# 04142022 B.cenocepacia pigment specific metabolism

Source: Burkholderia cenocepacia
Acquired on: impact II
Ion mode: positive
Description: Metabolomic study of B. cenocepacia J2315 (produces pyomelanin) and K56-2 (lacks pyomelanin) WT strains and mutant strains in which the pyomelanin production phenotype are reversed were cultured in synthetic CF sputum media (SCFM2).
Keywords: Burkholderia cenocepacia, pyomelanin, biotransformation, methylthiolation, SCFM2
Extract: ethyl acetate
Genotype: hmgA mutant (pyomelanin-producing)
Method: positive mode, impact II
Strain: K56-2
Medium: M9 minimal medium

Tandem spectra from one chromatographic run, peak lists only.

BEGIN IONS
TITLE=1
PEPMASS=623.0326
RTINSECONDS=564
125.992 14
245.941 10
269.937 10
287.948 9
289.943 14
290.929 15
291.938 11
331.954 20
333.949 10
351.959 18
352.940 7
353.955 10
373.963 9
393.972 41
413.978 25
415.973 18
455.987 30
457.984 12
475.992 32
477.991 42
540.007 72
558.017 27
621.419 20
623.031 100
END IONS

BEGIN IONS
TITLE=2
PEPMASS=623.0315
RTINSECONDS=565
125.992 8
269.936 10
289.944 14
291.940 8
329.960 8
331.955 21
333.949 8
351.960 16
393.969 36
413.977 23
415.971 17
455.988 23
475.994 28
477.991 32
540.006 62
541.007 10
558.018 26
621.418 16
623.032 100
END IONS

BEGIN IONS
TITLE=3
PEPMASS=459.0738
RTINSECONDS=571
174.040 8
187.043 4
190.035 5
220.025 5
222.043 6
231.060 6
273.043 4
274.056 7
288.077 11
302.045 6
303.052 7
305.070 8
317.069 7
318.036 5
319.048 10
320.054 9
331.044 9
332.054 19
333.059 6
334.017 5
345.056 8
346.069 7
347.073 7
349.040 11
351.057 7
363.014 12
363.066 10
365.031 6
378.035 12
380.056 39
392.057 5
393.060 100
394.062 6
395.056 9
411.070 30
457.184 5
END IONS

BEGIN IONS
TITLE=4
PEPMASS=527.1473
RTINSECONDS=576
85.076 56
130.067 13
145.042 10
174.039 46
177.063 4
178.070 32
193.045 10
220.015 7
221.035 13
222.043 100
304.095 9
306.111 50
527.147 42
END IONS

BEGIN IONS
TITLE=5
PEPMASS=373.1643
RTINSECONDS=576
91.053 7
119.049 100
120.052 8
125.070 6
126.054 6
209.128 23
218.128 15
237.112 8
275.174 11
292.201 28
293.186 13
302.186 24
END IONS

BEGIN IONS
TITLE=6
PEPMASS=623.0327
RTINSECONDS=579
125.992 13
267.941 9
269.939 13
287.947 10
289.943 20
290.929 11
291.939 9
292.922 7
309.950 8
311.947 12
331.956 21
351.960 15
353.954 10
373.965 9
391.975 7
393.972 41
395.966 10
413.978 26
415.974 17
455.987 25
475.993 28
477.990 44
540.006 73
541.012 10
558.017 29
623.032 100
END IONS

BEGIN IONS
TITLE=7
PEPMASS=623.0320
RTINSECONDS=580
125.991 13
269.936 11
289.944 19
290.927 9
331.953 20
351.960 20
393.970 36
413.977 18
415.972 18
455.986 23
475.992 27
477.988 34
540.006 65
558.016 22
623.030 100
END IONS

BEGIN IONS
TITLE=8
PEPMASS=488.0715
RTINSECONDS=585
174.040 5
188.055 6
194.019 4
222.043 27
277.047 5
288.067 13
320.044 8
346.063 35
349.047 8
377.032 6
378.036 100
379.040 7
380.035 10
393.059 25
422.056 13
439.062 6
440.068 67
442.066 9
END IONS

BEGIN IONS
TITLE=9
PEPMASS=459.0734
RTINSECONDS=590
188.054 3
222.043 9
248.050 8
262.061 3
274.058 4
288.071 6
289.039 3
289.083 4
299.073 4
300.081 8
304.062 4
305.070 23
307.035 4
318.037 4
320.051 5
321.011 4
322.059 7
332.053 34
333.060 11
334.066 5
335.028 4
336.035 4
345.056 5
346.066 3
350.054 3
351.058 49
353.053 3
364.060 4
365.033 16
378.039 4
379.051 9
380.056 100
381.057 7
382.054 11
393.059 14
411.070 8
END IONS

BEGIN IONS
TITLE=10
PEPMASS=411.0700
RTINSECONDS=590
222.042 11
233.025 4
248.047 10
260.041 6
262.063 8
274.057 9
288.068 6
289.038 6
302.044 5
304.059 7
305.071 34
307.037 6
316.059 5
321.011 9
322.062 10
332.053 19
333.059 9
335.027 10
336.037 5
345.054 9
349.037 4
351.059 40
363.014 7
363.066 6
364.062 7
365.032 12
378.037 6
379.050 5
380.056 100
381.057 7
382.053 10
393.060 42
411.069 12
END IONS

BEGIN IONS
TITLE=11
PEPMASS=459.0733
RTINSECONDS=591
188.055 4
222.043 9
248.050 9
262.061 4
274.056 5
288.073 5
289.039 4
289.083 3
299.073 3
300.081 8
303.055 3
304.062 4
305.070 21
307.036 4
320.052 6
321.011 4
322.059 8
332.053 34
333.059 11
334.066 5
335.027 4
336.035 3
345.057 5
346.065 3
349.039 3
351.058 48
353.056 4
364.062 4
365.033 18
378.039 4
379.051 8
380.056 100
381.056 6
382.053 9
393.060 12
411.070 7
END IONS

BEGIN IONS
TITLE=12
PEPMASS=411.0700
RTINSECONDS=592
222.042 6
248.050 9
260.041 6
262.061 8
274.055 9
288.068 5
289.039 6
290.049 4
292.013 4
303.052 4
304.061 5
305.070 30
306.029 4
307.037 7
316.057 7
320.045 5
321.011 8
322.061 9
332.053 13
333.060 8
335.028 8
336.034 4
345.059 6
351.059 37
363.013 6
363.064 5
364.064 8
365.032 10
378.038 4
379.051 8
380.056 100
381.056 6
382.053 11
393.059 41
395.057 5
411.068 8
END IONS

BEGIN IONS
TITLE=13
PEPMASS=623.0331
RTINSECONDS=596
125.990 16
287.950 13
289.943 16
290.927 12
329.961 15
331.953 22
351.962 18
353.956 10
373.964 10
393.971 36
413.975 28
415.974 16
455.987 25
475.994 27
477.991 33
540.006 73
541.009 12
558.017 28
623.033 100
END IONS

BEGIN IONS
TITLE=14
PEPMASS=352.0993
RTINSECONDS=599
98.080 3
128.043 3
129.051 2
176.046 4
205.044 38
219.019 29
220.025 7
221.035 6
234.043 20
237.985 4
253.008 18
268.030 100
269.033 6
270.026 9
303.088 3
END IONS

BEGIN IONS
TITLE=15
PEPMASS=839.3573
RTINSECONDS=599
281.100 6
331.130 8
367.136 4
387.193 11
388.195 2
453.174 100
454.176 20
455.179 3
END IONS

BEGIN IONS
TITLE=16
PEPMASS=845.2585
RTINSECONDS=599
175.016 6
231.078 5
275.067 3
331.130 83
332.134 14
380.057 3
387.193 100
388.197 17
389.199 3
END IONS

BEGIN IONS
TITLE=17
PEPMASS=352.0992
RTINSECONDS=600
85.075 2
98.079 2
128.042 3
129.050 2
130.059 1
143.066 2
176.046 6
186.041 1
190.021 3
191.028 1
204.041 1
205.044 34
206.012 2
206.047 2
207.041 2
208.019 2
218.015 1
219.019 26
220.026 5
221.035 4
224.009 2
234.043 18
235.047 1
237.016 4
237.984 3
239.033 1
253.007 16
267.027 3
268.030 100
269.031 6
270.026 7
270.107 2
288.064 1
303.088 6
305.087 1
352.100 2
END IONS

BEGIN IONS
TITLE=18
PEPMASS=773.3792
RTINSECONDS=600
83.049 2
101.059 2
175.015 11
227.047 1
231.078 7
267.122 1
275.067 6
331.130 100
332.134 15
333.136 2
387.193 99
388.196 18
389.198 2
773.378 5
END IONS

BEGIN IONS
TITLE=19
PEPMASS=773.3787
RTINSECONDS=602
83.049 3
101.060 2
175.015 12
231.077 8
275.068 8
331.130 100
332.134 14
333.137 1
387.192 87
388.196 19
389.197 3
773.376 5
END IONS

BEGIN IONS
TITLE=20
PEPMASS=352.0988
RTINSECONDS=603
85.076 2
98.079 3
128.043 4
129.050 3
143.066 3
157.041 2
176.046 8
190.021 4
191.029 2
205.044 46
206.012 2
206.047 2
206.969 2
207.040 3
208.018 4
219.019 35
220.027 8
221.034 5
221.993 2
224.009 3
234.043 26
237.017 9
237.983 5
239.013 2
239.031 2
253.007 23
255.003 2
267.026 3
268.030 100
269.032 6
270.026 7
270.108 4
288.065 3
303.087 10
304.089 2
352.098 2
END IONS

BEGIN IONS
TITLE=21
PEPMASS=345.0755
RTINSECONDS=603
171.028 6
199.025 44
203.001 5
211.996 23
213.002 5
214.011 6
227.020 24
230.995 5
245.985 18
261.007 100
262.010 16
263.002 9
296.064 10
END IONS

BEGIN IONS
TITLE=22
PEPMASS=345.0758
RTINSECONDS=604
171.029 8
184.001 4
199.025 32
211.997 28
213.003 9
214.011 7
227.020 23
245.983 18
261.007 100
262.010 12
263.003 6
296.065 11
END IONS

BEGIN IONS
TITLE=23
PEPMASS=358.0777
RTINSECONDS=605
114.027 29
115.035 6
129.050 13
143.025 7
162.030 11
172.024 16
174.038 4
176.055 5
191.029 100
193.024 7
220.027 80
222.022 9
272.023 6
310.079 19
339.064 7
END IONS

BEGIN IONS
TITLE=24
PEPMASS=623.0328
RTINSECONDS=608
125.991 9
269.936 11
289.943 12
290.928 13
291.938 9
331.951 26
351.960 22
393.970 41
413.979 31
415.973 18
455.987 27
457.981 11
475.994 30
477.988 45
540.007 66
541.009 12
558.018 29
623.031 100
END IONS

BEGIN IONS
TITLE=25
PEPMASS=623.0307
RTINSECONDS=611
125.991 10
269.936 16
289.944 17
290.927 12
291.937 12
311.949 12
331.956 20
351.959 18
393.972 44
413.978 24
415.973 23
455.990 25
475.994 35
477.988 42
540.007 77
558.019 26
623.033 100
END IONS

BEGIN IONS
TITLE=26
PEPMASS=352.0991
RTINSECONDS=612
85.076 4
128.042 5
176.047 8
190.021 5
205.045 36
219.019 30
220.026 7
221.034 8
234.043 20
237.016 6
237.984 6
253.007 19
267.027 5
268.031 100
269.031 7
270.026 6
303.089 7
END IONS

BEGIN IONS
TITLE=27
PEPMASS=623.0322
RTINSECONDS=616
125.991 11
269.938 11
274.933 9
289.944 19
291.936 9
329.957 9
331.953 27
351.961 17
353.956 12
393.971 45
413.978 26
415.973 18
455.988 28
457.983 11
475.993 33
477.988 44
540.005 76
558.018 28
623.031 100
END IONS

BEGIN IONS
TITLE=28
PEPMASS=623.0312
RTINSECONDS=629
125.991 11
269.936 15
287.946 8
289.942 17
290.928 14
291.939 14
311.948 10
331.955 26
333.949 8
351.963 16
393.970 41
413.976 24
415.973 22
455.987 34
457.986 10
475.993 31
477.988 38
540.005 71
541.008 10
558.017 33
623.032 100
END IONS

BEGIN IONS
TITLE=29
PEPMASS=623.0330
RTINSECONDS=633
125.991 8
267.939 8
269.937 8
289.943 18
291.936 11
331.954 23
351.959 15
393.970 30
413.977 17
415.971 16
455.988 26
475.994 27
477.991 34
540.006 67
558.015 29
623.031 100
END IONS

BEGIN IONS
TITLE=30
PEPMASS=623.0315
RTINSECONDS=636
125.991 9
267.941 10
274.930 8
289.944 19
291.938 10
331.954 21
351.960 16
373.966 11
393.970 42
413.976 25
415.974 19
455.987 25
475.995 32
477.992 34
540.006 76
558.016 29
623.032 100
END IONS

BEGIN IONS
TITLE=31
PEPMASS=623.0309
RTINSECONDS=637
125.991 12
269.937 18
289.944 20
291.939 14
331.953 23
351.960 23
393.971 43
413.977 30
415.972 25
455.989 28
475.994 26
477.991 48
540.006 86
558.019 26
623.032 100
END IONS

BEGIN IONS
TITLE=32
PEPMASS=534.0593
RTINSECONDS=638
205.045 29
219.018 13
220.025 4
234.044 26
253.007 10
268.031 100
269.030 6
270.026 7
341.047 5
424.022 10
468.042 5
486.057 11
END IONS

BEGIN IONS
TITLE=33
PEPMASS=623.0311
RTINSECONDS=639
125.992 15
269.936 14
289.944 18
290.928 10
291.939 11
309.953 10
331.954 30
351.960 23
393.972 43
413.976 28
415.972 22
455.988 32
457.982 11
475.995 31
477.990 44
540.007 75
558.017 28
623.033 100
END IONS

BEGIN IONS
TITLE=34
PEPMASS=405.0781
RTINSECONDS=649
176.048 5
205.044 31
219.019 24
220.027 4
221.035 4
234.043 25
253.007 15
268.030 100
270.026 10
END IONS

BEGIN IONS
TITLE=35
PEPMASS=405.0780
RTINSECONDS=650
128.043 3
129.051 2
176.046 5
190.022 2
205.045 37
219.020 22
220.027 6
221.036 4
234.043 24
237.983 2
253.007 16
267.027 3
268.030 100
269.034 6
270.027 8
END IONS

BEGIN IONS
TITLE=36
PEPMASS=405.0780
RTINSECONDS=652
128.043 3
143.066 2
157.041 2
176.047 4
190.022 2
205.044 37
219.019 22
220.026 6
221.033 5
234.042 24
237.985 2
239.032 2
253.007 16
267.029 2
268.030 100
269.032 5
270.026 7
END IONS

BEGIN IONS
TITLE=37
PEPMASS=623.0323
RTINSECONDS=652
125.992 11
245.937 9
269.937 11
274.932 8
287.949 13
289.945 16
291.938 11
329.958 10
331.955 29
333.950 9
349.964 10
351.960 16
353.958 10
373.965 9
393.970 48
395.965 10
413.976 26
415.972 20
455.987 26
475.994 28
477.989 45
540.006 78
558.016 29
623.032 100
END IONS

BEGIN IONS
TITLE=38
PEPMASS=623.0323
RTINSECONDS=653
125.991 7
186.962 8
269.937 11
274.931 7
287.946 7
289.944 14
290.927 12
291.939 10
311.946 8
331.954 25
333.949 8
349.964 8
351.960 16
373.966 8
393.970 40
413.976 23
415.972 23
455.988 26
475.994 25
477.989 44
540.006 66
558.017 21
623.032 100
END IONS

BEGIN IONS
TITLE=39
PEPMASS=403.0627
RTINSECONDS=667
160.015 6
161.021 3
162.030 2
175.038 7
189.013 4
192.995 3
206.969 8
208.018 28
221.993 12
236.012 2
237.016 100
238.020 5
239.012 6
250.991 7
266.015 13
356.067 3
END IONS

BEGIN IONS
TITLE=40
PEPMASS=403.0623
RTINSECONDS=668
127.035 3
160.014 5
161.023 3
175.040 7
189.013 4
206.970 7
208.018 34
221.994 12
237.016 100
238.018 7
239.013 8
250.993 6
266.015 12
END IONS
